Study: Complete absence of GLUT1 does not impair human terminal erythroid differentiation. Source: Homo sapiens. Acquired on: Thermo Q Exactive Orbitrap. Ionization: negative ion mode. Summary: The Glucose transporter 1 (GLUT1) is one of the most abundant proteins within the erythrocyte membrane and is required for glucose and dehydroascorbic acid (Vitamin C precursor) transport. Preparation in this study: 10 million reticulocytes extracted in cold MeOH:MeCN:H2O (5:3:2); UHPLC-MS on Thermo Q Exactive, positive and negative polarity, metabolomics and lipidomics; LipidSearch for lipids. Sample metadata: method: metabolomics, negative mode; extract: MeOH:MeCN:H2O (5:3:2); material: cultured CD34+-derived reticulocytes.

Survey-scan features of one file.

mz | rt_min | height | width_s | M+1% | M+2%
101.9321 | 3.42 | 1.2e4 | 21 | - | -
171.0650 | 3.42 | 8.8e3 | 7 | - | -
850.4688 | 3.42 | 8.1e3 | 2 | - | -
240.0634 | 3.42 | 7.5e3 | 3 | - | -
141.9224 | 3.42 | 7.1e3 | 10 | - | -
271.2275 | 3.42 | 6.5e3 | 8 | - | -
99.0071 | 3.42 | 6.3e3 | 3 | - | -
180.0324 | 3.42 | 2.6e4 | 22 | - | -
463.3424 | 3.42 | 2.4e4 | 3 | - | -
706.5716 | 3.42 | 2.1e4 | 23 | - | -
578.3455 | 3.42 | 2.1e4 | 11 | - | -
201.9051 | 3.42 | 1.4e4 | 39 | - | -
791.5543 | 3.42 | 1.0e4 | 4 | - | -
115.0749 | 3.42 | 1.0e4 | 39 | - | -
161.0992 | 3.42 | 8.6e3 | 6 | - | -
475.3819 | 3.42 | 7.8e3 | 4 | - | -
547.4214 | 3.42 | 7.0e3 | 12 | - | -
515.2809 | 3.42 | 6.9e3 | 7 | - | -
596.1202 | 3.42 | 6.3e3 | 4 | - | -
256.8458 | 3.43 | 1.3e4 | 16 | - | -
102.9552 | 3.43 | 7.7e3 | 24 | - | -
258.8638 | 3.43 | 7.6e3 | 4 | - | -
162.9326 | 3.44 | 6.7e3 | 3 | - | -
551.1975 | 3.44 | 6.3e3 | 9 | - | -
925.8435 | 3.44 | 1.0e4 | 3 | - | -
243.1232 | 3.44 | 7.1e3 | 6 | - | -
329.2694 | 3.45 | 3.9e4 | 3 | - | -
383.1890 | 3.45 | 2.7e4 | 3 | 27 | -
757.6559 | 3.45 | 2.6e4 | 3 | 53 | -
589.4680 | 3.45 | 2.1e4 | 3 | 41 | -
367.2249 | 3.45 | 1.1e4 | 2 | - | -
149.9931 | 3.45 | 9.2e3 | 19 | - | -
525.3099 | 3.45 | 5.5e3 | 4 | - | -
379.2519 | 3.45 | 4.0e4 | 3 | 24 | -
567.5350 | 3.45 | 1.6e4 | 2 | - | -
445.3712 | 3.45 | 1.5e4 | 3 | - | -
319.2406 | 3.45 | 1.5e4 | 3 | - | -
341.2224 | 3.45 | 1.3e4 | 3 | - | -
926.8462 | 3.45 | 1.0e4 | 3 | - | -
305.0318 | 3.45 | 8.0e3 | 3 | - | -
257.1390 | 3.45 | 7.7e3 | 12 | - | -
351.2513 | 3.46 | 1.9e4 | 3 | - | -
122.9741 | 3.46 | 1.6e4 | 23 | - | -
158.9105 | 3.46 | 1.1e4 | 19 | - | -
255.1962 | 3.46 | 7.3e3 | 9 | - | -
175.0420 | 3.46 | 6.8e3 | 9 | - | -
110.9741 | 3.47 | 1.3e4 | 9 | - | -
298.1559 | 3.47 | 1.2e4 | 12 | - | -
704.4706 | 3.47 | 9.7e3 | 10 | - | -
173.1170 | 3.47 | 8.4e3 | 13 | - | -
107.9217 | 3.47 | 6.9e3 | 3 | - | -
647.3051 | 3.47 | 6.8e3 | 7 | - | -
179.9878 | 3.47 | 7.9e3 | 8 | - | -
155.0004 | 3.47 | 7.3e3 | 7 | - | -
858.6213 | 3.47 | 5.8e3 | 3 | - | -
312.1718 | 3.48 | 2.5e4 | 31 | - | -
842.4623 | 3.48 | 6.9e3 | 2 | - | -
309.2796 | 3.49 | 2.4e4 | 4 | - | -
287.9939 | 3.49 | 2.2e4 | 23 | - | -
160.9417 | 3.49 | 1.8e4 | 47 | - | -
199.8500 | 3.49 | 1.2e4 | 17 | - | -
470.2605 | 3.49 | 1.2e4 | 17 | - | -
135.0490 | 3.49 | 7.0e3 | 7 | - | -
687.4726 | 3.49 | 6.5e3 | 7 | - | -
112.0136 | 3.49 | 6.4e3 | 10 | - | -
754.5749 | 3.49 | 6.2e3 | 7 | - | -
294.8306 | 3.49 | 5.5e3 | 2 | - | -
778.5563 | 3.49 | 9.4e3 | 4 | - | -
770.5664 | 3.49 | 8.9e3 | 3 | - | -
573.1083 | 3.49 | 8.0e3 | 10 | - | -
560.3302 | 3.50 | 1.3e4 | 17 | - | -
145.0856 | 3.50 | 9.6e3 | 11 | - | -
645.1298 | 3.50 | 9.5e3 | 17 | - | -
215.8586 | 3.50 | 8.9e3 | 35 | - | -
752.5322 | 3.50 | 8.5e3 | 3 | - | -
596.3471 | 3.50 | 8.2e3 | 7 | - | -
127.0386 | 3.50 | 8.0e3 | 6 | - | -
878.5127 | 3.50 | 7.9e3 | 3 | - | -
615.3596 | 3.50 | 6.9e3 | 6 | - | -
679.4629 | 3.50 | 6.8e3 | 6 | - | -
536.4036 | 3.50 | 6.7e3 | 6 | - | -
84.0268 | 3.50 | 6.4e3 | 5 | - | -
199.0060 | 3.51 | 1.1e4 | 39 | - | -
221.0663 | 3.51 | 8.1e3 | 8 | - | -
221.0810 | 3.51 | 7.7e3 | 6 | - | -
243.1595 | 3.51 | 7.2e3 | 3 | - | -
691.9647 | 3.51 | 6.6e3 | 3 | - | -
203.0737 | 3.51 | 6.1e3 | 3 | - | -
140.9847 | 3.51 | 1.2e4 | 27 | - | -
146.9646 | 3.51 | 1.2e4 | 12 | - | -
160.9101 | 3.51 | 1.1e4 | 18 | - | -
126.9344 | 3.51 | 9.1e3 | 29 | - | -
273.1340 | 3.51 | 8.3e3 | 4 | - | -
122.0233 | 3.51 | 6.4e3 | 8 | - | -
351.0722 | 3.51 | 6.3e3 | 5 | - | -
218.8515 | 3.52 | 3.6e4 | 54 | - | -
903.5236 | 3.52 | 1.2e4 | 8 | - | -
486.2723 | 3.52 | 1.1e4 | 25 | - | -
198.0631 | 3.52 | 8.2e3 | 20 | - | -
790.5950 | 3.52 | 8.1e3 | 7 | - | -
709.6092 | 3.52 | 7.9e3 | 5 | - | -
139.0134 | 3.52 | 7.4e3 | 3 | - | -
411.0935 | 3.52 | 7.0e3 | 3 | - | -
142.9428 | 3.53 | 9.5e3 | 14 | - | -
317.7787 | 3.53 | 7.4e3 | 7 | - | -
162.9322 | 3.53 | 5.9e3 | 3 | - | -
163.9107 | 3.53 | 5.7e3 | 5 | - | -
115.0022 | 3.53 | 9.0e3 | 4 | - | -
144.9220 | 3.53 | 7.4e3 | 7 | - | -
128.9313 | 3.53 | 6.6e3 | 3 | - | -
115.9478 | 3.53 | 5.9e3 | 3 | - | -
183.0036 | 3.53 | 5.0e3 | 3 | - | -
218.8572 | 3.55 | 7.7e3 | 21 | - | -
136.8616 | 3.55 | 2.0e4 | 23 | - | -
513.3620 | 3.55 | 1.4e4 | 9 | - | -
132.9219 | 3.55 | 1.2e4 | 20 | - | -
125.8983 | 3.55 | 1.0e4 | 5 | - | -
234.8192 | 3.55 | 9.9e3 | 10 | - | -
215.0319 | 3.55 | 9.6e3 | 9 | - | -
103.0384 | 3.55 | 8.1e3 | 2 | - | -
258.8638 | 3.55 | 7.5e3 | 6 | - | -
294.8306 | 3.55 | 7.4e3 | 4 | - | -
609.3924 | 3.56 | 2.2e4 | 3 | 44 | -
619.4210 | 3.56 | 1.4e4 | 4 | - | -
231.0868 | 3.56 | 5.2e3 | 5 | - | -
497.0922 | 3.56 | 1.8e4 | 17 | - | -
116.8925 | 3.56 | 1.2e4 | 15 | - | -
583.3775 | 3.56 | 1.0e4 | 4 | - | -
904.5336 | 3.56 | 9.4e3 | 10 | - | -
807.5861 | 3.56 | 8.8e3 | 4 | - | -
742.5025 | 3.56 | 8.6e3 | 9 | - | -
798.5548 | 3.56 | 8.4e3 | 5 | - | -
515.2808 | 3.56 | 8.4e3 | 7 | - | -
191.0735 | 3.56 | 7.6e3 | 2 | - | -
786.6723 | 3.56 | 7.4e3 | 7 | - | -
529.1379 | 3.56 | 7.0e3 | 3 | - | -
700.9816 | 3.56 | 7.0e3 | 3 | - | -
647.3052 | 3.56 | 6.9e3 | 2 | - | -
139.9974 | 3.56 | 6.1e3 | 3 | - | -
271.2275 | 3.56 | 5.3e3 | 2 | - | -
240.0809 | 3.57 | 7.7e3 | 4 | - | -
135.9436 | 3.57 | 7.6e3 | 5 | - | -
250.1444 | 3.57 | 7.6e3 | 5 | - | -
822.6483 | 3.57 | 7.5e3 | 10 | - | -
749.5879 | 3.57 | 6.3e3 | 7 | - | -
349.0546 | 3.57 | 6.3e3 | 4 | - | -
239.1282 | 3.57 | 6.2e3 | 3 | - | -
392.3088 | 3.58 | 1.0e4 | 6 | - | -
564.3300 | 3.58 | 8.2e3 | 11 | - | -
803.5638 | 3.58 | 8.2e3 | 7 | - | -
777.5518 | 3.58 | 7.4e3 | 3 | - | -
811.5312 | 3.58 | 7.2e3 | 5 | - | -
499.0895 | 3.58 | 9.9e3 | 22 | - | -
475.3836 | 3.58 | 8.8e3 | 2 | - | -
878.5107 | 3.58 | 5.7e3 | 3 | - | -
961.6037 | 3.59 | 3.2e4 | 2 | 42 | -
593.4453 | 3.59 | 1.2e4 | 2 | - | -
557.4679 | 3.59 | 5.7e3 | 2 | - | -
161.0991 | 3.59 | 5.6e3 | 2 | - | -
112.0024 | 3.59 | 5.2e3 | 6 | - | -
913.5827 | 3.60 | 1.2e4 | 3 | - | -
547.4208 | 3.60 | 5.8e3 | 3 | - | -
335.2953 | 3.60 | 5.5e3 | 3 | - | -
734.5338 | 3.60 | 1.9e4 | 5 | - | -
736.5327 | 3.60 | 9.4e3 | 2 | - | -
551.1904 | 3.61 | 1.5e4 | 2 | - | -
515.2133 | 3.62 | 1.5e4 | 2 | - | -
125.8984 | 3.62 | 1.3e4 | 6 | - | -
410.3143 | 3.62 | 1.2e4 | 2 | - | -
561.2188 | 3.62 | 7.8e3 | 2 | - | -
168.0290 | 3.62 | 5.5e3 | 3 | - | -
409.3107 | 3.62 | 2.4e4 | 3 | - | -
719.1485 | 3.64 | 2.6e4 | 6 | 62 | 88
501.2670 | 3.64 | 2.0e4 | 3 | - | -
175.0784 | 3.64 | 1.7e4 | 10 | - | -
174.9328 | 3.64 | 1.4e4 | 12 | - | -
119.9313 | 3.64 | 1.2e4 | 48 | - | -
423.0735 | 3.64 | 9.9e3 | 9 | - | -
227.1646 | 3.64 | 7.3e3 | 3 | - | -
100.9242 | 3.64 | 2.1e4 | 49 | - | -
136.9630 | 3.64 | 1.4e4 | 5 | - | -
161.0262 | 3.64 | 1.0e4 | 2 | - | -
243.1595 | 3.64 | 6.3e3 | 6 | - | -
347.0932 | 3.65 | 8.8e3 | 10 | - | -
199.8498 | 3.65 | 8.1e3 | 2 | - | -
775.5497 | 3.65 | 2.6e4 | 5 | - | -
513.3572 | 3.65 | 2.3e4 | 5 | - | -
257.9386 | 3.65 | 2.2e4 | 3 | - | -
741.4979 | 3.65 | 2.0e4 | 2 | - | -
366.2203 | 3.65 | 2.0e4 | 6 | - | -
570.3302 | 3.65 | 1.8e4 | 6 | - | -
487.2678 | 3.65 | 1.6e4 | 6 | - | -
654.4607 | 3.65 | 1.5e4 | 5 | - | -
684.5891 | 3.65 | 1.5e4 | 5 | - | -
571.1108 | 3.65 | 1.2e4 | 23 | - | -
369.3006 | 3.65 | 1.1e4 | 3 | - | -
199.1330 | 3.65 | 1.1e4 | 20 | - | -
229.1438 | 3.65 | 9.3e3 | 3 | - | -
197.0133 | 3.65 | 9.2e3 | 6 | - | -
525.3096 | 3.65 | 9.1e3 | 3 | - | -
275.1681 | 3.65 | 9.0e3 | 7 | - | -
227.0918 | 3.65 | 8.0e3 | 3 | - | -
656.5742 | 3.65 | 7.3e3 | 3 | - | -
117.0541 | 3.66 | 1.1e4 | 40 | - | -
585.5275 | 3.66 | 6.8e3 | 5 | - | -
342.1762 | 3.67 | 3.1e4 | 20 | - | -
485.2704 | 3.67 | 2.9e4 | 42 | - | -
221.1207 | 3.67 | 2.4e4 | 11 | - | -
535.4071 | 3.67 | 2.3e4 | 5 | - | -
237.0977 | 3.67 | 2.0e4 | 12 | - | -
421.1479 | 3.67 | 1.7e4 | 8 | - | -
571.3254 | 3.67 | 1.6e4 | 5 | - | -
425.1848 | 3.67 | 1.6e4 | 7 | - | -
248.0795 | 3.67 | 1.5e4 | 3 | - | -
207.1049 | 3.67 | 1.5e4 | 8 | - | -
97.0642 | 3.67 | 1.2e4 | 7 | - | -
392.3087 | 3.67 | 1.0e4 | 3 | - | -
99.0071 | 3.67 | 1.0e4 | 5 | - | -
173.0627 | 3.67 | 9.9e3 | 15 | - | -
144.0441 | 3.67 | 9.5e3 | 3 | - | -
84.0268 | 3.67 | 9.4e3 | 8 | - | -
717.4785 | 3.69 | 1.7e4 | 2 | - | -
389.2733 | 3.69 | 1.4e4 | 3 | - | -
441.2624 | 3.69 | 9.8e3 | 5 | - | -
363.1850 | 3.69 | 9.5e3 | 2 | - | -
759.5083 | 3.69 | 9.4e3 | 3 | - | -
171.0471 | 3.69 | 3.2e4 | 15 | - | -
110.8974 | 3.69 | 2.5e4 | 7 | - | -
849.5964 | 3.69 | 2.0e4 | 3 | 62 | -
269.2483 | 3.69 | 1.9e4 | 6 | - | -
169.0858 | 3.69 | 1.6e4 | 7 | - | -
902.5203 | 3.69 | 1.6e4 | 6 | - | -
365.1636 | 3.70 | 4.8e4 | 6 | 26 | -
411.1691 | 3.70 | 4.3e4 | 5 | - | -
108.9003 | 3.70 | 4.2e4 | 3 | - | -
682.5912 | 3.70 | 4.0e4 | 5 | 43 | -
704.4720 | 3.70 | 3.9e4 | 1 | - | -
569.3280 | 3.70 | 3.8e4 | 6 | - | -
593.3717 | 3.70 | 3.8e4 | 5 | - | -
143.0700 | 3.70 | 3.6e4 | 8 | - | -
241.0730 | 3.70 | 3.6e4 | 11 | - | -
709.4628 | 3.70 | 3.6e4 | 3 | 114 | -
722.4697 | 3.70 | 3.4e4 | 3 | 93 | -
114.0181 | 3.70 | 3.1e4 | 8 | - | -
397.2541 | 3.70 | 3.0e4 | 6 | - | -
407.2649 | 3.70 | 3.0e4 | 6 | - | -
696.4537 | 3.70 | 3.0e4 | 3 | 81 | -
718.4865 | 3.70 | 2.9e4 | 3 | 89 | -
818.5468 | 3.70 | 2.8e4 | 3 | - | -
766.5142 | 3.70 | 2.5e4 | 5 | 62 | -
679.4645 | 3.70 | 2.4e4 | 2 | - | -
607.3868 | 3.70 | 2.2e4 | 3 | - | -
691.4631 | 3.70 | 2.2e4 | 2 | 84 | -
683.9487 | 3.70 | 2.0e4 | 1 | - | -
200.9854 | 3.70 | 1.7e4 | 6 | - | -
715.6096 | 3.70 | 1.6e4 | 4 | - | -
233.1541 | 3.70 | 1.6e4 | 10 | - | -
678.4543 | 3.70 | 1.5e4 | 5 | - | -
673.9628 | 3.70 | 1.4e4 | 3 | - | -
904.5346 | 3.70 | 1.4e4 | 4 | - | -
554.3011 | 3.70 | 1.4e4 | 4 | - | -
876.5064 | 3.71 | 5.9e4 | 3 | 64 | 30
558.3325 | 3.71 | 5.7e4 | 4 | 32 | 31
161.9343 | 3.71 | 5.2e4 | 3 | - | -
215.0506 | 3.71 | 4.8e4 | 8 | - | -
281.2482 | 3.71 | 4.8e4 | 5 | - | -
245.1025 | 3.71 | 4.6e4 | 3 | - | -
617.4814 | 3.71 | 4.5e4 | 5 | 52 | -
288.0722 | 3.71 | 4.5e4 | 4 | - | -
419.1510 | 3.71 | 4.3e4 | 7 | 28 | -
792.5306 | 3.71 | 3.9e4 | 3 | 65 | -
311.2952 | 3.71 | 3.8e4 | 2 | - | -
595.1206 | 3.71 | 3.8e4 | 7 | 39 | -
159.0470 | 3.71 | 3.7e4 | 6 | - | -
450.2969 | 3.71 | 3.6e4 | 5 | - | -
568.8653 | 3.71 | 3.3e4 | 2 | - | -
824.5780 | 3.71 | 3.2e4 | 3 | - | -
653.4584 | 3.71 | 3.0e4 | 5 | - | -
467.2859 | 3.71 | 2.9e4 | 5 | - | -
847.5829 | 3.71 | 2.8e4 | 2 | 65 | -
852.5756 | 3.71 | 2.8e4 | 2 | - | -
597.3675 | 3.71 | 2.6e4 | 4 | - | -
695.4658 | 3.71 | 2.5e4 | 3 | - | -
522.3893 | 3.71 | 2.5e4 | 5 | - | -
205.0529 | 3.71 | 2.4e4 | 3 | - | -
785.6693 | 3.71 | 2.3e4 | 3 | - | -
821.6462 | 3.71 | 2.3e4 | 5 | 62 | -
157.0493 | 3.71 | 2.0e4 | 5 | - | -
786.6719 | 3.71 | 2.0e4 | 2 | - | -
430.2149 | 3.71 | 2.0e4 | 1 | - | -
885.5491 | 3.71 | 1.9e4 | 3 | - | -
730.5386 | 3.71 | 1.9e4 | 2 | - | -
868.4812 | 3.71 | 1.9e4 | 5 | - | -
887.5654 | 3.71 | 1.8e4 | 3 | - | -
102.0180 | 3.71 | 1.8e4 | 5 | - | -
692.6191 | 3.71 | 1.7e4 | 3 | - | -
850.4691 | 3.71 | 1.7e4 | 5 | - | -
759.6172 | 3.71 | 1.6e4 | 3 | - | -
583.3802 | 3.71 | 1.6e4 | 3 | - | -
537.3828 | 3.71 | 1.5e4 | 2 | - | -
395.2387 | 3.71 | 1.2e4 | 6 | - | -
125.0593 | 3.71 | 1.1e4 | 3 | - | -
778.5565 | 3.71 | 5.5e4 | 3 | 57 | 40
790.5958 | 3.71 | 5.1e4 | 3 | 54 | -
826.5584 | 3.71 | 4.1e4 | 3 | 52 | -
261.0251 | 3.71 | 4.1e4 | 2 | - | -
832.5139 | 3.71 | 2.3e4 | 3 | - | -
673.4816 | 3.71 | 2.3e4 | 3 | - | -
470.2606 | 3.71 | 1.7e4 | 3 | - | -
158.0810 | 3.71 | 1.5e4 | 7 | - | -
856.6044 | 3.71 | 1.5e4 | 1 | - | -
780.5921 | 3.71 | 1.4e4 | 2 | - | -
257.1027 | 3.71 | 1.2e4 | 5 | - | -
213.0761 | 3.71 | 1.1e4 | 3 | - | -
838.5598 | 3.72 | 5.6e4 | 3 | 50 | -
844.6061 | 3.72 | 4.7e4 | 4 | 48 | -
774.5289 | 3.72 | 4.4e4 | 2 | - | -
305.0322 | 3.72 | 4.4e4 | 2 | - | -
840.5746 | 3.72 | 3.6e4 | 3 | 63 | -
564.3303 | 3.72 | 3.6e4 | 3 | - | -
760.5496 | 3.72 | 2.7e4 | 2 | - | -
468.1353 | 3.72 | 2.7e4 | 2 | - | -
854.5897 | 3.72 | 2.7e4 | 2 | - | -
782.4969 | 3.72 | 2.5e4 | 2 | 49 | -
562.3511 | 3.72 | 2.5e4 | 5 | - | -
858.6219 | 3.72 | 2.5e4 | 3 | 58 | -
614.3575 | 3.72 | 2.3e4 | 3 | - | -
227.9599 | 3.72 | 2.3e4 | 2 | - | -
745.1381 | 3.72 | 2.2e4 | 7 | - | -
800.4534 | 3.72 | 2.1e4 | 3 | - | -
806.4982 | 3.72 | 2.1e4 | 2 | - | -
273.1341 | 3.72 | 2.1e4 | 3 | - | -
347.1347 | 3.72 | 1.6e4 | 2 | - | -
462.2988 | 3.72 | 1.6e4 | 2 | - | -
241.1077 | 3.72 | 1.6e4 | 5 | - | -
800.5439 | 3.72 | 1.5e4 | 2 | - | -
746.5343 | 3.72 | 1.5e4 | 2 | - | -
158.9489 | 3.72 | 1.4e4 | 2 | - | -
203.0737 | 3.72 | 1.3e4 | 5 | - | -
271.1184 | 3.72 | 1.3e4 | 5 | - | -
187.0422 | 3.72 | 1.1e4 | 2 | - | -
470.1510 | 3.72 | 4.5e4 | 2 | - | -
341.1086 | 3.72 | 4.0e4 | 2 | - | -
189.0578 | 3.72 | 4.0e4 | 4 | - | -
297.0468 | 3.72 | 3.4e4 | 7 | - | -
98.0231 | 3.72 | 2.5e4 | 7 | - | -
259.1184 | 3.72 | 2.4e4 | 3 | - | -
159.0399 | 3.72 | 2.3e4 | 2 | - | -
118.8981 | 3.72 | 2.3e4 | 5 | - | -
229.1075 | 3.72 | 2.2e4 | 3 | - | -
842.5902 | 3.72 | 2.1e4 | 3 | - | -
315.0750 | 3.72 | 2.1e4 | 8 | - | -
202.0461 | 3.72 | 2.0e4 | 2 | - | -
163.0420 | 3.72 | 2.0e4 | 4 | - | -
173.0557 | 3.72 | 1.9e4 | 2 | - | -
193.0528 | 3.72 | 1.8e4 | 2 | - | -
387.1145 | 3.72 | 1.8e4 | 2 | - | -
243.1233 | 3.72 | 1.7e4 | 4 | - | -
177.0578 | 3.72 | 1.7e4 | 3 | - | -
231.1231 | 3.72 | 1.7e4 | 2 | - | -
168.9981 | 3.72 | 1.4e4 | 8 | - | -
273.0978 | 3.72 | 1.4e4 | 2 | - | -
149.0082 | 3.73 | 5.5e4 | 7 | - | -
201.0759 | 3.73 | 4.8e4 | 3 | - | -
170.0446 | 3.73 | 4.3e4 | 2 | - | -
175.0420 | 3.73 | 4.1e4 | 3 | - | -
116.0338 | 3.73 | 4.0e4 | 4 | - | -
231.0868 | 3.73 | 3.8e4 | 4 | - | -
187.0601 | 3.73 | 3.7e4 | 3 | - | -
173.0444 | 3.73 | 3.6e4 | 4 | - | -
166.0392 | 3.73 | 3.6e4 | 8 | - | -
241.0560 | 3.73 | 3.3e4 | 8 | - | -
179.0370 | 3.73 | 3.0e4 | 2 | - | -
379.0821 | 3.73 | 3.0e4 | 2 | - | -
171.0651 | 3.73 | 3.0e4 | 4 | - | -
185.0808 | 3.73 | 2.8e4 | 5 | - | -
159.0287 | 3.73 | 2.6e4 | 6 | - | -
198.9534 | 3.73 | 2.3e4 | 3 | - | -
175.0600 | 3.73 | 2.3e4 | 6 | - | -
314.0775 | 3.73 | 2.3e4 | 10 | - | -
229.0711 | 3.73 | 2.0e4 | 3 | - | -
95.0235 | 3.73 | 2.0e4 | 7 | - | -
846.5027 | 3.73 | 2.0e4 | 3 | - | -
258.9195 | 3.73 | 1.9e4 | 3 | - | -
203.0552 | 3.73 | 1.8e4 | 5 | - | -
189.0758 | 3.73 | 1.7e4 | 3 | - | -
217.1074 | 3.73 | 1.7e4 | 2 | - | -
199.0966 | 3.73 | 1.7e4 | 6 | - | -
219.0868 | 3.73 | 1.6e4 | 5 | - | -
257.1391 | 3.73 | 1.6e4 | 4 | - | -
478.2936 | 3.73 | 1.5e4 | 3 | - | -
217.0710 | 3.73 | 1.4e4 | 2 | - | -
507.1207 | 3.73 | 1.2e4 | 5 | - | -
139.0135 | 3.73 | 1.0e4 | 7 | - | -
462.1162 | 3.73 | 1.0e4 | 2 | - | -
286.9110 | 3.74 | 5.0e4 | 2 | - | -
85.0279 | 3.74 | 4.9e4 | 4 | - | -
92.9997 | 3.74 | 4.3e4 | 7 | - | -
131.0335 | 3.74 | 4.2e4 | 4 | - | -
161.0263 | 3.74 | 4.0e4 | 3 | - | -
